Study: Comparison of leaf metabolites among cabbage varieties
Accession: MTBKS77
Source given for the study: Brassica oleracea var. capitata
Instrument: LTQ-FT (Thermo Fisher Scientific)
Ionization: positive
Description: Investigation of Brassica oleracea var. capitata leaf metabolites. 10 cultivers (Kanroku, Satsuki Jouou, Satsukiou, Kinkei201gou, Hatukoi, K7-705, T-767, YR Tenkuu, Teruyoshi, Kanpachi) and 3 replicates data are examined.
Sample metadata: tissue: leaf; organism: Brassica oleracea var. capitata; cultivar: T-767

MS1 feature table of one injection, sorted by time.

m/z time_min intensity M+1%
1118.766 41.80 1.0e4 -
811.902 41.80 9.9e3 -
609.235 41.80 9.4e3 -
541.616 41.82 1.5e4 -
496.333 41.85 2.9e4 -
496.323 41.85 2.9e4 22
610.273 41.85 1.8e4 -
391.284 41.85 9.2e3 -
378.018 41.85 8.7e3 -
540.622 41.85 8.1e3 -
611.260 41.85 7.6e3 -
308.000 41.88 2.5e4 -
315.093 41.88 1.2e4 -
810.955 41.88 9.9e3 -
266.232 41.91 3.6e4 -
223.642 41.91 1.1e4 -
1101.764 41.91 9.8e3 -
541.280 41.93 3.4e4 -
496.352 41.93 7.3e3 -
309.997 41.96 2.1e4 -
610.296 41.96 1.4e4 -
726.389 41.96 1.1e4 -
1218.774 41.96 9.9e3 -
1139.573 41.96 9.4e3 -
376.053 41.96 7.1e3 -
610.211 41.96 7.0e3 -
1495.701 41.99 1.7e4 -
327.271 41.99 1.7e4 -
253.086 41.99 1.4e4 -
545.943 41.99 1.4e4 -
583.414 42.02 2.5e4 -
612.208 42.02 8.4e3 -
812.420 42.05 1.1e4 -
338.345 42.07 9.7e3 -
198.185 42.07 7.9e3 -
223.642 42.13 1.1e4 -
381.026 42.13 4.6e3 -
266.232 42.16 3.4e4 -
376.287 42.16 6.3e3 -
253.086 42.19 1.6e4 -
224.185 42.19 8.5e3 -
309.997 42.22 2.2e4 -
327.271 42.22 1.9e4 -
480.156 42.22 1.9e4 -
1124.722 42.22 1.5e4 -
541.291 42.22 6.7e3 -
339.345 42.25 2.2e4 -
380.043 42.25 9.2e3 -
469.347 42.25 7.6e3 -
381.035 42.34 3.4e4 -
555.174 42.34 1.2e4 -
480.293 42.34 9.9e3 -
811.441 42.34 5.6e3 -
522.355 42.37 3.3e4 -
778.559 42.40 8.1e3 -
811.876 42.40 5.9e3 -
308.000 42.43 2.2e4 -
339.345 42.43 1.8e4 -
726.376 42.46 1.5e4 -
611.263 42.49 8.1e3 -
345.282 42.52 1.4e4 -
343.266 42.52 5.8e3 -
480.308 42.55 2.7e4 -
382.029 42.55 2.5e4 -
239.212 42.55 8.6e3 -
1140.578 42.60 7.7e3 -
463.130 42.66 2.8e4 -
610.273 42.66 2.2e4 -
609.238 42.66 8.9e3 -
382.029 42.70 2.5e4 -
391.284 42.70 8.0e3 -
249.206 42.73 1.9e4 -
726.345 42.73 1.8e4 -
541.614 42.73 1.5e4 -
308.000 42.76 2.6e4 -
377.046 42.76 1.1e4 -
818.914 42.79 1.5e4 -
1124.722 42.79 1.5e4 -
449.266 42.79 1.3e4 -
812.417 42.79 1.0e4 -
235.165 42.79 8.6e3 -
339.345 42.85 1.8e4 -
981.973 42.85 9.5e3 -
343.266 42.85 9.1e3 -
327.271 42.88 2.0e4 -
223.644 42.88 1.3e4 -
1118.763 42.88 1.1e4 -
811.903 42.88 7.9e3 -
309.997 42.91 2.3e4 -
1121.730 42.91 1.7e4 -
249.206 42.91 1.7e4 -
537.148 42.94 1.1e4 -
224.185 42.97 1.2e4 -
546.278 42.97 8.1e3 -
235.185 43.01 8.4e3 -
779.502 43.01 6.5e3 -
1102.770 43.04 7.5e3 -
376.021 43.07 8.6e3 -
541.281 43.10 4.1e4 -
378.018 43.10 9.7e3 -
612.289 43.13 1.1e4 -
810.957 43.13 8.1e3 -
266.232 43.16 3.7e4 -
1495.699 43.16 1.5e4 -
540.938 43.16 1.1e4 -
198.185 43.16 8.8e3 -
236.177 43.16 7.1e3 -
309.997 43.19 2.4e4 -
249.206 43.19 1.7e4 -
611.277 43.19 6.8e3 -
754.538 43.22 1.1e4 -
556.172 43.22 1.1e4 -
379.045 43.22 1.0e4 -
551.329 43.22 7.7e3 -
1140.696 43.22 7.4e3 -
610.322 43.22 6.9e3 -
540.957 43.22 6.2e3 -
561.818 43.25 1.0e4 -
780.544 43.25 5.9e3 -
338.341 43.28 2.9e4 -
382.029 43.34 2.7e4 -
359.744 43.34 1.4e4 -
493.117 43.40 1.3e4 -
465.127 43.40 7.2e3 -
657.265 43.40 6.9e3 -
1102.769 43.40 4.9e3 -
309.997 43.43 2.1e4 -
379.047 43.43 6.5e3 -
327.271 43.46 2.5e4 -
863.493 43.46 5.9e3 -
621.270 43.49 3.2e4 -
249.206 43.49 1.7e4 -
811.904 43.49 1.1e4 -
266.232 43.52 3.6e4 -
540.622 43.52 9.4e3 81
223.645 43.55 1.1e4 -
561.818 43.55 1.0e4 -
271.188 43.55 6.9e3 -
308.000 43.58 2.7e4 -
382.029 43.58 2.7e4 -
539.616 43.58 1.2e4 -
224.185 43.58 7.9e3 -
309.997 43.61 2.3e4 -
327.271 43.61 2.0e4 -
480.157 43.61 1.7e4 -
345.282 43.61 1.6e4 -
1495.701 43.61 1.5e4 -
622.274 43.61 1.4e4 -
818.395 43.61 7.7e3 -
811.876 43.61 7.3e3 -
223.647 43.64 9.8e3 -
810.955 43.64 8.6e3 -
611.264 43.64 7.1e3 -
1101.766 43.64 6.7e3 -
545.943 43.68 8.5e3 -
1018.595 43.70 2.0e4 57
311.995 43.70 1.1e4 -
640.287 43.70 8.8e3 -
266.232 43.73 3.6e4 -
338.341 43.73 1.9e4 -
1124.721 43.73 1.8e4 -
1121.729 43.73 9.6e3 -
609.236 43.73 9.4e3 -
1140.572 43.73 8.0e3 -
308.000 43.76 2.9e4 -
377.032 43.76 2.0e4 -
143.118 43.76 8.8e3 -
811.439 43.76 7.3e3 -
556.172 43.80 1.5e4 -
376.021 43.80 1.4e4 -
378.018 43.80 1.1e4 -
235.186 43.83 8.5e3 -
932.631 43.86 2.8e4 -
1104.708 43.86 1.1e4 -
1124.753 43.86 1.1e4 -
1125.611 43.86 1.0e4 -
810.526 43.86 7.9e3 -
381.035 43.88 3.7e4 -
308.000 43.88 3.0e4 -
812.418 43.88 1.0e4 -
726.344 43.91 1.6e4 -
754.538 43.91 1.4e4 -
468.441 43.91 1.3e4 -
327.271 43.95 2.5e4 -
382.029 43.95 2.3e4 -
726.376 43.98 1.7e4 -
933.634 44.01 1.5e4 -
702.213 44.01 9.5e3 -
224.185 44.01 9.1e3 -
235.165 44.04 1.4e4 -
643.587 44.04 9.3e3 -
540.928 44.07 1.2e4 -
464.129 44.13 1.1e4 -
345.281 44.16 1.5e4 -
223.645 44.16 9.9e3 -
198.185 44.16 8.8e3 -
341.250 44.16 7.7e3 -
551.351 44.19 3.0e4 -
249.206 44.19 1.6e4 -
327.271 44.22 2.6e4 -
